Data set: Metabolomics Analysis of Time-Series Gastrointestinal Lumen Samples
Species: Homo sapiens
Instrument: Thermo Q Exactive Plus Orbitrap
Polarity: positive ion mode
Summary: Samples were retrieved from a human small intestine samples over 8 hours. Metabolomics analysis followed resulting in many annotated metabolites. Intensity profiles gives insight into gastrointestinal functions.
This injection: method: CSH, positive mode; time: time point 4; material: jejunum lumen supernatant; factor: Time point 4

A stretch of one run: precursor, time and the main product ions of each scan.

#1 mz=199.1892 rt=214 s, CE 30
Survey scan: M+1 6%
74.0965  1
199.1894  100

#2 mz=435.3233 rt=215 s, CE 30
90.9769  25
197.9791  100
197.9983  19
278.9186  20
304.1777  22

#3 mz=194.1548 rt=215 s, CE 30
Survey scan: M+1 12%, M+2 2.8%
98.0603  1
135.0445  4
194.1546  100

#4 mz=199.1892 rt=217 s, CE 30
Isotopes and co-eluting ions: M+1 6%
74.0966  1
83.0858  1
199.1893  100

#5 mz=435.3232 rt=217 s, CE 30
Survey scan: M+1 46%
79.2912  52
103.6702  71
123.5020  57
200.9557  100

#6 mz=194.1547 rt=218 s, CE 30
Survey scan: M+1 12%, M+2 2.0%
98.0602  1
135.0445  4
194.1547  100

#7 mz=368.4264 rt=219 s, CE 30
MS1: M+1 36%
92.1025  1
368.4262  100

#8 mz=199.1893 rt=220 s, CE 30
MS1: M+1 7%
74.0967  1
199.1894  100

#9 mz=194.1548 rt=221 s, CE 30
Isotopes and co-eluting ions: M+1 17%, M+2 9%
98.0604  1
135.0445  5
194.1546  100

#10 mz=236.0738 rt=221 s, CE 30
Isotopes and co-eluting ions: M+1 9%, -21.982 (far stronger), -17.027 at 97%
80.0264  4
104.0711  41
133.1044  7
140.8611  4
141.0007  22
171.1205  6
219.0485  100

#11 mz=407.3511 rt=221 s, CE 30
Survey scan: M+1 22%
79.8473  2
92.8418  2
93.4579  3
106.4448  2
110.4164  3
115.4168  3
224.5868  2
258.3746  2
304.1683  9
307.8882  3
407.3519  100

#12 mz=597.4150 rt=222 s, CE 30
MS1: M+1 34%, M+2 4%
89.7988  1
116.1597  1
202.5459  2
231.0219  2
248.8344  2
597.4145  100

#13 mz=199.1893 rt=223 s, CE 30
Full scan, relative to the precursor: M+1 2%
74.0967  1
199.1894  100

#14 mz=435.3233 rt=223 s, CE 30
73.8686  79
85.3288  83
114.9325  81
136.9862  87
148.0472  83
149.6380  79
202.5457  100

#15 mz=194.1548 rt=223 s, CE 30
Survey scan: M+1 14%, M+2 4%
98.0601  1
135.0447  4
194.1547  100

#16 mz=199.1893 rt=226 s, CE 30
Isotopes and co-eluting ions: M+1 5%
74.0966  1
199.1893  100

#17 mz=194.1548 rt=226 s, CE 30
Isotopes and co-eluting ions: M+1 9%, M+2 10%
98.0603  1
135.0444  4
194.1546  100

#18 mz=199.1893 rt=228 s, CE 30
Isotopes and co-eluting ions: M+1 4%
74.0968  1
83.0859  1
199.1895  100

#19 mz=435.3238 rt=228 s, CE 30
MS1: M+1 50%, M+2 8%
102.1676  78
108.6966  86
109.5265  88
202.5417  100
228.5192  92
405.9613  83

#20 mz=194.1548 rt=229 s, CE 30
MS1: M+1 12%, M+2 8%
98.0604  1
135.0446  5
194.1547  100

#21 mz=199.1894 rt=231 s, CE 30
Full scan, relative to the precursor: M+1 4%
74.0966  1
83.0855  1
199.1895  100

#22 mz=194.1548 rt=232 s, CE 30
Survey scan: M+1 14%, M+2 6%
98.0604  1
135.0444  4
194.1547  100

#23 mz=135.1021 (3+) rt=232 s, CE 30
73.0650  100
117.3841  77
122.0534  60
130.9141  77
177.2848  64
189.8731  68
212.8621  67

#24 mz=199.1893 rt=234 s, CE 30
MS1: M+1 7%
74.0965  1
199.1894  100

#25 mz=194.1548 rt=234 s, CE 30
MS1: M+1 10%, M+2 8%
98.0602  1
135.0445  4
194.1546  100

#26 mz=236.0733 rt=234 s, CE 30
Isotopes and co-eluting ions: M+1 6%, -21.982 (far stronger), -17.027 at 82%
95.0493  4
104.0709  46
141.0007  23
171.1200  8
219.0485  100
225.2364  5
236.0721  10

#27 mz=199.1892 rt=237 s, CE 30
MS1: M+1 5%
74.0966  1
100.0758  1
199.1894  100

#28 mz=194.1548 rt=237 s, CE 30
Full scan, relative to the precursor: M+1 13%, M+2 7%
98.0604  1
135.0446  5
194.1546  100

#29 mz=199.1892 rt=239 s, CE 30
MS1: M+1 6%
74.0966  1
100.0760  1
111.1175  1
199.1893  100

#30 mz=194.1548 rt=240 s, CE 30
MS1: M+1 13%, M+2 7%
135.0445  4
194.1546  100

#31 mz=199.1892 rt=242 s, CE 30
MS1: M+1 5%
74.0967  1
199.1894  100

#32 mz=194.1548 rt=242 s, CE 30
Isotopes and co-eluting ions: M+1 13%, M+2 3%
98.0603  1
135.0444  5
194.1546  100

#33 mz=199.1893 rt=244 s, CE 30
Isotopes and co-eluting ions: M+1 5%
74.0966  1
83.0857  1
199.1894  100

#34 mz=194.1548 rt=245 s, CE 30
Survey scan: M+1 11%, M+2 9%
98.0603  1
135.0445  4
194.1546  100

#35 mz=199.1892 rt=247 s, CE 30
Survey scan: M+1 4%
74.0966  1
199.1894  100

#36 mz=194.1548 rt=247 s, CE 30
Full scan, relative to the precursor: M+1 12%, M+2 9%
98.0603  1
135.0445  4
194.1546  100

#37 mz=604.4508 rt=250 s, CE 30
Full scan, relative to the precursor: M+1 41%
88.1124  100

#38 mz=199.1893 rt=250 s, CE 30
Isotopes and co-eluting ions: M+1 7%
74.0965  1
199.1893  100

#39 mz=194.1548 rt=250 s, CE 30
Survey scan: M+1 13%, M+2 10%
98.0603  1
135.0444  4
194.1546  100

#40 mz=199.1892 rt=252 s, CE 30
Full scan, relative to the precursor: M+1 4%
74.0966  1
199.1894  100

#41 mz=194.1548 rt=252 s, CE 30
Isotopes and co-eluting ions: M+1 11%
98.0603  1
135.0444  4
194.1546  100

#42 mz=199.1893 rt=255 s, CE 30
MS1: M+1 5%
74.0966  1
199.1893  100

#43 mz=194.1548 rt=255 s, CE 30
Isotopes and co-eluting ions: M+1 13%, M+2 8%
98.0603  1
135.0443  4
194.1546  100

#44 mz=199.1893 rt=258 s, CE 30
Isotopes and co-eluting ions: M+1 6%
74.0966  1
83.0857  1
199.1893  100

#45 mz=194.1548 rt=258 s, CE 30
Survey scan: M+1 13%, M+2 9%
98.0603  1
135.0445  4
194.1546  100

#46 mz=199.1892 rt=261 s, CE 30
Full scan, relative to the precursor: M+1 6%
74.0965  1
83.0856  1
199.1894  100

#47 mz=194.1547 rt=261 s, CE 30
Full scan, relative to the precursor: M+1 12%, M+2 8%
98.0604  1
135.0445  4
194.1546  100

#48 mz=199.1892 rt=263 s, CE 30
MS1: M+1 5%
74.0965  1
83.0856  1
199.1893  100

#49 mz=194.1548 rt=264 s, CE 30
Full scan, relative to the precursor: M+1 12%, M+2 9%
98.0604  1
135.0443  4
194.1546  100

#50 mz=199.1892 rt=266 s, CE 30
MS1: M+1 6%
74.0968  1
199.1893  100

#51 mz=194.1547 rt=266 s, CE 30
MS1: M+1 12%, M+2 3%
98.0603  1
135.0445  4
194.1546  100

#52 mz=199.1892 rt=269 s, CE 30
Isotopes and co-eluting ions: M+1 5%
74.0965  1
199.1894  100

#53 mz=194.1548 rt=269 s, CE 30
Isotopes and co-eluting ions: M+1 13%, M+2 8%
98.0603  1
135.0445  4
194.1546  100

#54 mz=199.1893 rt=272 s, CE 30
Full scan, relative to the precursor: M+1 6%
74.0966  1
199.1894  100

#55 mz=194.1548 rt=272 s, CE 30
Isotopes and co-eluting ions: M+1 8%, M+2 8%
98.0604  1
135.0446  5
194.1546  100

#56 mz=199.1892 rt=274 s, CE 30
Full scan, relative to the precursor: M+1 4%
74.0969  1
83.0859  1
199.1894  100

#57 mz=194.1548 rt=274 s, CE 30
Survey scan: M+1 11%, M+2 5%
98.0603  1
135.0445  4
194.1546  100

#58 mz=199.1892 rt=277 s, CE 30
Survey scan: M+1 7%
74.0967  1
199.1893  100

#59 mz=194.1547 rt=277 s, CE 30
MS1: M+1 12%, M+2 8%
98.0603  1
135.0445  5
194.1545  100

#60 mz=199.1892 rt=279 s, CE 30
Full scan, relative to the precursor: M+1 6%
74.0966  1
199.1893  100

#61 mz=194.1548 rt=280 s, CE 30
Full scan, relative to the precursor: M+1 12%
98.0602  1
135.0445  4
194.1546  100

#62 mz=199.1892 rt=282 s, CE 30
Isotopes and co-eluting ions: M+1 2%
74.0966  1
199.1894  100

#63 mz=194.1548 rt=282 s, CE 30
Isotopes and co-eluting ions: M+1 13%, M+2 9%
98.0602  1
135.0445  4
194.1546  100

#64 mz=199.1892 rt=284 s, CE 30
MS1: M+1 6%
74.0965  1
83.0856  1
199.1893  100

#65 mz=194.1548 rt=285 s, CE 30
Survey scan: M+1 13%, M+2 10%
98.0601  1
135.0447  4
194.1546  100

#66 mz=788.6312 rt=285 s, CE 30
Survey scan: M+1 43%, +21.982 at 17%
86.0967  10
125.0003  5
184.0738  100
788.6313  6

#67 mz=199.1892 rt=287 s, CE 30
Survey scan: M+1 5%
74.0965  1
100.0760  1
199.1893  100

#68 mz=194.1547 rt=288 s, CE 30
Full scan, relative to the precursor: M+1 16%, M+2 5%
84.0447  1
98.0601  1
135.0445  4
194.1546  100

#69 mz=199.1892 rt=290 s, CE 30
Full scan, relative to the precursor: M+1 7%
74.0966  1
83.0856  1
100.0759  1
199.1893  100

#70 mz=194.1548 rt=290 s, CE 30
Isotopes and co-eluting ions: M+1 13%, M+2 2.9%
98.0602  1
135.0444  4
194.1546  100

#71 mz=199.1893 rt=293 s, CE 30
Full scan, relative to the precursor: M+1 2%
74.0967  1
199.1894  100

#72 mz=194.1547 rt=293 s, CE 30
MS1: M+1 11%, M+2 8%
98.0603  1
135.0447  4
194.1546  100

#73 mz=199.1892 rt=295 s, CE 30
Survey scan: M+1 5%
74.0967  1
199.1893  100

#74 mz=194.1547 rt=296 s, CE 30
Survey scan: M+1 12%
98.0603  1
135.0446  4
194.1546  100

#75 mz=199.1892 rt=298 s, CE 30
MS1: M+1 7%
74.0966  1
83.0857  1
199.1893  100

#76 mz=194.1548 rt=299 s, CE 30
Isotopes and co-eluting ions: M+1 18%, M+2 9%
98.0603  1
135.0446  4
194.1546  100

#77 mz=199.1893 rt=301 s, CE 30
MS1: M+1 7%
74.0966  1
199.1894  100

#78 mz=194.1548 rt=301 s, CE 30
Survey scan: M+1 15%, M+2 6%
135.0445  4
194.1546  100

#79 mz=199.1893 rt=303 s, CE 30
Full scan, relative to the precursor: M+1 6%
74.0965  1
199.1893  100

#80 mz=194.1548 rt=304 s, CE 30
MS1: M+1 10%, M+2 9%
98.0602  1
135.0446  4
194.1547  100

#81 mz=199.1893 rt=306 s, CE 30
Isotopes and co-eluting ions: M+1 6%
74.0967  1
83.0858  1
199.1895  100

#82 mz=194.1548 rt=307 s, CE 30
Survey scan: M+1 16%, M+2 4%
98.0603  1
135.0446  4
194.1547  100

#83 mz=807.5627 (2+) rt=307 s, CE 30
82.1713  4
86.0968  14
146.9821  14
556.5081  65
680.5016  57
739.5753  100

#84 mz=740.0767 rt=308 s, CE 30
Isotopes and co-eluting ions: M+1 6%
71.0733  4
86.0967  40
146.9823  38
516.5150  4
556.5084  100
557.5117  29
680.5015  89
681.5045  27

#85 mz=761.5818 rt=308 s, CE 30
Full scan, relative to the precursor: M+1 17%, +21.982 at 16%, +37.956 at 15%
86.0967  14
87.0998  4
125.0001  6
146.9824  6
184.0740  100
185.0775  35
186.0786  28
187.0814  4
761.5800  14

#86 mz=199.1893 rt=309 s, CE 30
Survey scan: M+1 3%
74.0967  1
83.0859  1
199.1894  100

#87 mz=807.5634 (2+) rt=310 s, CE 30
82.1713  3
86.0967  15
146.9821  16
556.5081  63
680.5007  60
739.5748  100

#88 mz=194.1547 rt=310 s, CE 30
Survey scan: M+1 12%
98.0603  1
135.0444  4
194.1546  100

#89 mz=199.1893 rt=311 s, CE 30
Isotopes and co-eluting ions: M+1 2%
74.0965  1
100.0759  1
199.1894  100

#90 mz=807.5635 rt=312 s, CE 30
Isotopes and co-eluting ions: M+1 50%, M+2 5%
86.0966  30
146.9823  38
448.5453  3
556.5085  100
624.5023  3
680.5009  70
739.5754  88
807.5630  12

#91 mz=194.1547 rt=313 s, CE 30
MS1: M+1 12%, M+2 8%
98.0604  1
135.0444  4
194.1546  100
